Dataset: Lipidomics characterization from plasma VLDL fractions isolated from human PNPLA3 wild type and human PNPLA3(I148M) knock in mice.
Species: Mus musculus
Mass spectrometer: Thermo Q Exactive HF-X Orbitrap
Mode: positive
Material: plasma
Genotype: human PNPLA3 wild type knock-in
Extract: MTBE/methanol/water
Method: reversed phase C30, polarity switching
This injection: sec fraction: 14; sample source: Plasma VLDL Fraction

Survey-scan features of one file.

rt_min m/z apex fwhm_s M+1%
6.56 368.4250 1.2e5 39 -
6.59 291.2533 1.0e5 65 -
6.62 327.2017 1.1e5 87 -
6.65 513.4195 2.1e5 131 -
6.65 673.5294 1.9e5 196 -
6.65 398.3627 1.1e5 40 -
6.67 688.5209 3.5e5 275 -
6.67 395.3559 2.7e5 206 -
6.67 391.3417 9.6e4 92 -
6.68 776.5733 1.5e5 89 -
6.68 266.1385 1.0e5 165 -
6.68 275.1238 9.3e4 92 -
6.70 629.5032 2.1e5 204 -
6.71 585.4770 2.6e5 198 -
6.71 678.4707 1.2e5 11 -
6.71 378.3578 1.1e5 105 -
6.73 601.4717 2.0e5 59 -
6.73 327.1776 1.0e5 140 -
6.73 207.0854 9.5e4 38 -
6.74 717.6130 1.7e5 85 -
6.76 283.1878 1.0e5 100 -
6.79 820.5995 1.0e5 36 -
6.80 479.3484 2.2e5 13 -
6.80 487.3607 1.4e5 52 -
6.80 385.2924 1.1e5 27 -
6.80 470.3509 1.1e5 43 -
6.82 457.3500 1.1e5 55 -
6.82 435.3219 1.0e5 12 -
6.82 231.1592 9.8e4 99 -
6.83 454.2926 3.4e5 104 35
6.83 716.5519 3.1e5 208 -
6.83 436.3418 2.6e5 19 44
6.83 760.5783 2.1e5 65 -
6.83 429.2404 1.4e5 62 -
6.83 803.5439 1.2e5 9 -
6.83 529.3252 1.1e5 24 -
6.83 517.2563 9.5e4 27 -
6.84 746.5627 3.8e5 246 51
6.84 689.5245 1.8e5 41 -
6.84 733.5502 1.2e5 48 -
6.86 453.3980 1.9e5 92 -
6.86 616.4904 1.1e5 52 -
6.86 309.1305 9.4e4 18 -
6.89 790.5892 2.5e5 237 58
6.89 645.4982 1.8e5 43 -
6.90 381.3403 1.3e5 106 -
6.90 310.3103 9.6e4 59 -
6.90 287.1465 9.6e4 43 -
6.92 258.1561 9.6e4 59 -
6.93 659.5138 3.1e5 236 -
6.93 497.4242 2.5e5 80 -
6.93 388.3422 2.1e5 7 -
6.93 378.3209 1.0e5 69 -
6.93 313.1167 9.5e4 42 -
6.95 371.3154 3.7e5 6 -
6.95 384.3470 3.1e5 115 31
6.95 834.6155 1.6e5 45 -
6.95 339.3733 1.1e5 90 -
6.95 406.3528 1.0e5 66 -
6.95 353.3243 9.5e4 38 -
6.96 541.4508 3.1e5 86 -
6.96 448.3376 1.4e5 68 -
6.96 392.3367 1.0e5 82 -
6.96 540.4106 9.8e4 34 -
6.99 496.3856 1.4e5 75 -
6.99 328.2845 1.3e5 97 -
7.02 351.3296 1.9e5 74 -
7.02 421.3519 1.5e5 47 -
7.02 208.1696 1.1e5 177 -
7.02 424.2824 1.1e5 36 -
7.05 227.2117 1.2e5 85 -
7.05 542.4266 1.1e5 81 -
7.05 339.1390 1.0e5 131 -
7.05 224.9004 9.7e4 12 -
7.05 312.3260 9.6e4 5 -
7.07 409.3716 1.2e5 143 -
7.07 241.0696 1.1e5 14 -
7.08 256.1541 1.0e5 28 -
7.08 464.3948 1.0e5 40 -
7.10 739.5736 4.0e5 45 -
7.10 804.6048 1.5e5 53 -
7.10 528.4378 1.2e5 56 -
7.10 429.3187 1.1e5 57 -
7.10 549.5357 1.1e5 23 -
7.11 572.4641 1.1e5 55 -
7.11 455.3773 9.7e4 65 -
7.11 385.2925 9.4e4 29 -
7.13 701.5473 1.1e5 7 -
7.16 717.5560 1.5e5 73 -
7.17 216.1455 1.1e5 10 -
7.19 760.6667 2.5e5 44 -
7.20 719.6086 1.0e5 29 -
7.20 706.6419 1.0e5 31 -
7.20 295.2126 1.0e5 11 -
7.20 313.1618 1.0e5 17 -
7.20 353.1547 1.0e5 25 -
7.22 684.6125 2.3e5 44 -
7.22 370.3316 9.7e4 121 -
7.23 281.1220 1.3e5 52 -
7.23 726.6909 1.0e5 7 -
7.25 665.5973 3.1e5 43 -
7.25 761.6928 2.3e5 31 54
7.25 364.3054 1.1e5 87 -
7.25 771.6721 1.0e5 17 -
7.26 759.6730 1.7e5 44 -
7.26 392.3734 1.4e5 8 -
7.26 748.6840 1.2e5 37 -
7.26 701.6908 1.0e5 44 -
7.28 224.8992 1.0e5 17 -
7.28 740.7009 1.0e5 36 -
7.28 432.2383 9.4e4 34 -
7.29 740.5779 2.1e5 34 -
7.29 786.6857 1.5e5 41 -
7.29 290.2839 1.2e5 7 -
7.30 683.6092 4.0e5 44 -
7.32 364.3420 2.8e5 211 -
7.35 353.3028 1.8e5 5 -
7.35 875.7563 1.5e5 47 61
7.35 335.2191 9.4e4 41 -
7.36 716.6303 1.7e5 40 -
7.36 760.6966 1.5e5 11 -
7.36 308.2431 1.1e5 69 -
7.36 240.1529 1.1e5 153 -
7.36 785.6880 1.0e5 15 -
7.36 368.3156 9.3e4 5 -
7.39 725.6877 2.7e5 45 -
7.39 769.7147 1.8e5 36 53
7.39 707.1694 1.1e5 6 -
7.39 209.1649 1.0e5 151 -
7.39 267.1930 9.4e4 46 -
7.41 464.3949 9.6e4 14 -
7.44 684.6605 1.5e5 23 -
7.45 201.1234 1.0e5 23 -
7.47 420.3682 2.0e5 83 -
7.47 361.1838 9.3e4 11 -
7.48 407.3339 1.5e5 128 -
7.50 466.3757 1.0e5 16 -
7.50 229.1046 9.4e4 17 -
7.53 347.0581 1.2e5 28 -
7.53 270.1558 1.0e5 50 -
7.54 406.3291 4.0e5 120 -
7.54 476.3067 1.0e5 66 -
7.54 785.6882 1.0e5 9 -
7.56 680.6385 1.7e5 21 -
7.56 720.6529 1.1e5 43 -
7.56 748.6840 1.0e5 13 -
7.57 283.2128 1.0e5 108 -
7.58 666.6011 2.2e5 16 -
7.58 320.0359 9.6e4 25 -
7.60 701.6908 1.0e5 36 -
7.61 706.6421 1.2e5 12 -
7.61 876.7598 1.1e5 9 -
7.63 478.4104 1.3e5 117 -
7.63 726.6932 1.0e5 15 -
7.64 679.6354 3.1e5 36 -
7.64 786.6860 1.4e5 29 -
7.66 215.1390 1.0e5 6 -
7.66 291.2722 9.5e4 22 -
7.70 470.4206 2.9e5 16 33
7.70 323.1456 1.1e5 164 -
7.70 378.3211 1.0e5 14 -
7.70 256.2270 1.0e5 126 -
7.70 717.5561 9.3e4 13 -
7.72 269.2103 1.0e5 135 -
7.72 211.1442 9.4e4 12 -
7.73 492.4027 2.0e5 18 -
7.76 266.1728 1.6e5 113 -
7.82 437.3607 1.7e5 92 -
7.82 313.1619 1.1e5 57 -
7.83 510.4035 1.1e5 34 -
7.85 424.8970 9.9e4 9 -
7.86 225.1961 1.0e5 43 -
7.86 368.4251 9.6e4 22 -
7.89 333.1525 9.3e4 69 -
7.92 270.1558 9.8e4 34 -
7.92 740.7007 9.4e4 15 -
7.94 211.1692 1.1e5 146 -
7.95 309.1672 1.0e5 203 -
7.95 227.1005 9.7e4 24 -
7.95 212.1757 9.3e4 18 -
7.97 295.2242 1.1e5 33 -
8.04 339.3451 4.0e5 150 -
8.04 328.2846 9.6e4 8 -
8.06 302.2336 9.8e4 36 -
8.13 441.2978 1.9e5 73 -
8.17 697.6579 1.1e5 27 -
8.26 312.3259 2.4e5 6 -
8.26 220.9346 1.1e5 57 -
8.26 675.6766 9.6e4 29 -
8.26 328.2845 9.5e4 6 -
8.28 458.3393 1.1e5 34 -
8.28 385.2928 1.0e5 7 -
8.29 423.3450 2.2e5 150 -
8.29 305.0290 1.3e5 40 -
8.29 444.3236 9.7e4 19 -
8.31 419.3154 1.6e5 70 -
8.31 229.1046 9.9e4 42 -
8.34 517.2566 1.1e5 121 -
8.34 419.3417 9.5e4 11 -
8.35 752.6363 1.4e5 28 -
8.35 361.3271 1.3e5 56 -
8.35 295.2243 1.1e5 76 -
8.35 235.1915 1.0e5 32 -
8.38 709.6820 1.7e5 43 -
8.40 751.6333 2.6e5 42 -
8.40 223.0699 2.2e5 25 -
8.40 225.0653 9.7e4 28 -
8.41 277.0693 1.6e5 252 -
8.45 731.6612 1.4e5 42 -
8.47 404.3314 1.2e5 170 -
8.48 306.0313 1.0e5 204 -
8.57 512.3013 9.8e4 195 -
8.57 327.2019 9.3e4 14 -
8.59 776.2331 3.8e5 9 73
8.59 345.0472 1.1e5 175 -
8.59 781.1879 1.0e5 7 -
8.60 361.3271 1.3e5 47 -
8.76 211.1441 9.6e4 63 -
8.81 656.5104 1.7e5 19 41
8.82 661.4656 1.4e5 15 -
8.99 270.1558 1.1e5 123 -
9.01 267.1930 1.0e5 59 -
9.24 359.1674 1.3e5 349 -
9.35 665.5987 1.1e5 69 -
9.35 432.2383 9.5e4 96 -
9.43 225.1961 9.7e4 36 -
9.44 516.4264 1.1e5 5 -
9.55 447.3451 1.5e5 58 -
9.59 265.0907 9.4e4 85 -
9.61 512.5040 1.8e5 61 -
9.63 340.3575 9.6e4 5 -
9.69 786.6320 1.9e5 9 -
9.69 240.1706 1.0e5 64 -
9.69 204.1343 9.7e4 45 -
9.69 271.1764 9.3e4 27 -
9.71 760.6675 9.7e4 50 -
9.72 546.4885 9.6e4 42 -
9.83 850.2520 3.1e5 7 75
9.87 769.6091 1.0e5 6 -
9.93 322.2528 9.3e4 29 -
10.00 395.3501 4.0e5 85 -
10.00 725.6886 1.0e5 9 -
10.02 262.2376 9.4e4 64 -
10.05 791.5919 1.0e5 4 -
10.06 424.8968 9.6e4 31 -
10.08 364.3054 1.2e5 163 -
10.11 786.6320 2.0e5 10 42
10.22 271.1765 9.3e4 95 -
10.24 674.6201 3.8e5 38 -
10.24 201.1234 1.2e5 66 -
10.25 745.6574 4.2e5 53 46
10.28 639.5827 2.0e5 26 46
10.31 695.5487 9.6e4 14 -
10.33 381.3404 1.0e5 60 -
10.33 343.2244 9.6e4 33 -
10.34 322.2526 1.5e5 4 -
10.34 225.1960 9.5e4 18 -
10.36 675.6237 1.9e5 38 -
10.37 335.2192 1.0e5 66 -
10.42 660.6090 2.1e5 34 -
10.42 203.1504 1.2e5 192 -
10.42 370.3316 9.5e4 9 -
10.43 277.2019 9.7e4 135 -
10.48 248.1241 1.4e5 270 -
10.48 480.5505 9.9e4 4 -
10.49 381.3404 1.1e5 69 -
10.49 249.1463 1.0e5 105 -
10.49 429.3187 9.4e4 50 -
10.52 528.4991 1.0e5 37 -
10.58 531.4082 2.2e5 9 37
10.58 804.5551 1.0e5 5 -
10.59 332.3311 1.2e5 12 -
10.59 227.1005 1.1e5 213 -
10.61 553.3907 1.5e5 9 -
10.61 309.1305 1.2e5 290 -
10.61 701.5613 1.1e5 8 -
10.61 333.2397 1.1e5 136 -
10.68 307.2489 1.1e5 60 -
10.68 550.5392 1.0e5 36 -
10.68 230.1752 9.3e4 12 -
10.70 242.1611 9.6e4 73 -
10.71 226.1298 1.3e5 352 -
10.73 322.2526 1.2e5 5 -
10.73 335.2553 9.9e4 10 -
10.74 228.1456 1.1e5 306 -
10.76 705.5910 3.1e5 44 55
10.77 364.3054 1.1e5 82 -
10.78 211.1441 9.4e4 35 -
10.80 684.6125 3.2e5 39 -
10.80 700.6370 1.1e5 27 -
10.83 350.2980 1.7e5 250 -
10.83 663.6404 1.5e5 27 -
10.86 874.5573 1.4e5 10 49
10.89 452.3582 1.3e5 157 -
10.89 327.2017 1.0e5 62 -
10.89 321.2037 9.7e4 12 -
10.89 207.1492 9.5e4 24 -
10.93 251.1253 1.2e5 390 -
10.93 343.2243 1.0e5 73 -
10.95 216.1457 1.3e5 294 -
10.98 830.5689 1.2e5 9 -
11.02 780.5542 1.0e5 12 -
11.04 700.2347 1.0e5 5 -
11.07 255.1062 4.4e5 230 -
11.08 924.2710 2.3e5 7 78
11.08 250.1296 9.4e4 25 -
11.09 293.2698 1.1e5 183 -
11.09 746.6763 1.0e5 17 -
11.11 262.2376 1.1e5 87 -
11.11 353.2297 9.4e4 4 -
11.11 331.2091 9.3e4 18 -
11.14 353.1932 9.5e4 22 -
11.15 239.0802 9.5e4 62 -
11.15 238.1660 9.4e4 65 -
11.17 671.6090 1.1e5 34 -
11.20 220.9346 1.3e5 215 -
11.20 215.1755 1.0e5 180 -
11.21 757.5577 1.3e5 19 -
11.21 353.2297 1.2e5 18 -
11.24 378.3211 9.7e4 39 -
11.26 756.5543 2.6e5 17 -
11.26 235.1915 1.2e5 37 -
11.26 265.0908 1.1e5 96 -
11.30 207.1493 1.0e5 36 -
11.30 370.3317 9.8e4 27 -
11.30 287.1827 9.8e4 84 -
11.32 240.1706 9.5e4 83 -
11.36 806.5702 2.4e5 11 54
11.37 717.6139 1.3e5 135 -
11.37 356.9093 1.3e5 352 -
11.43 369.2978 1.6e5 182 -
11.45 224.1501 1.4e5 315 -
11.46 254.1692 1.0e5 37 -
11.49 245.1720 1.9e5 195 -
11.49 419.3152 9.3e4 9 -
11.52 540.5356 1.7e5 34 -
11.52 780.5539 1.5e5 11 -
11.54 487.3608 1.2e5 249 -
11.55 310.2351 1.3e5 301 -
11.55 277.2019 1.0e5 46 -
11.57 266.2227 9.8e4 56 -
11.58 782.5699 3.2e5 12 44
11.58 306.0312 1.0e5 23 -
11.60 225.1605 1.0e5 11 -
11.60 225.1961 9.9e4 56 -
11.62 405.1255 1.6e5 211 -
11.64 295.2243 1.1e5 160 -
11.64 211.1441 1.1e5 49 -
11.64 321.2642 1.0e5 11 -
11.64 239.0802 1.0e5 27 -
11.65 258.1561 1.3e5 277 -
11.65 264.1811 9.3e4 27 -
11.67 280.0966 1.2e5 51 -
11.67 333.2397 1.1e5 60 -
11.67 268.1021 1.1e5 168 -
11.67 281.2336 9.5e4 13 -
11.68 393.3391 3.5e5 5 -
11.71 266.1475 1.2e5 285 -
11.71 266.1385 1.1e5 253 -
11.73 346.3469 1.2e5 7 -
11.73 242.1610 9.6e4 28 -
11.73 230.1752 9.3e4 17 -
11.74 353.1933 1.0e5 37 -
11.76 290.2338 1.5e5 202 -
11.76 339.1392 1.4e5 197 -
11.76 508.5819 1.2e5 8 -
11.77 294.9388 1.2e5 174 -
11.80 281.1721 1.3e5 180 -
11.80 294.2278 1.2e5 31 -
11.80 309.1672 1.0e5 35 -
11.82 243.1088 2.0e5 222 -
11.82 302.2336 1.1e5 233 -
11.82 235.1915 9.9e4 32 -
11.83 356.2852 1.2e5 171 -
11.86 219.0858 9.6e4 42 -
11.88 415.3032 1.8e5 55 -
11.88 201.1234 9.6e4 20 -
11.89 760.6672 1.5e5 120 -
11.89 227.1004 1.1e5 8 -
11.89 335.2191 9.7e4 50 -
11.91 244.1405 1.3e5 168 -
11.91 567.4920 1.1e5 126 -
11.91 535.5024 1.0e5 51 -
11.92 202.1381 1.6e5 333 -
11.92 378.3208 1.3e5 37 -
11.93 231.1592 1.3e5 131 -
11.93 250.1296 1.0e5 32 -
11.96 756.5543 2.3e5 11 60
11.96 256.0869 1.8e5 10 -
11.98 325.1981 1.5e5 328 -
11.98 665.5998 1.5e5 29 -
11.98 385.2925 1.3e5 195 -
11.98 240.1530 1.2e5 232 -
11.99 787.7100 1.4e5 19 -
11.99 240.1899 1.3e5 78 -
11.99 249.1707 1.3e5 346 -
11.99 487.3606 1.2e5 9 -
11.99 318.3001 1.1e5 9 -
11.99 429.3189 9.8e4 70 -
11.99 776.6971 9.6e4 8 -
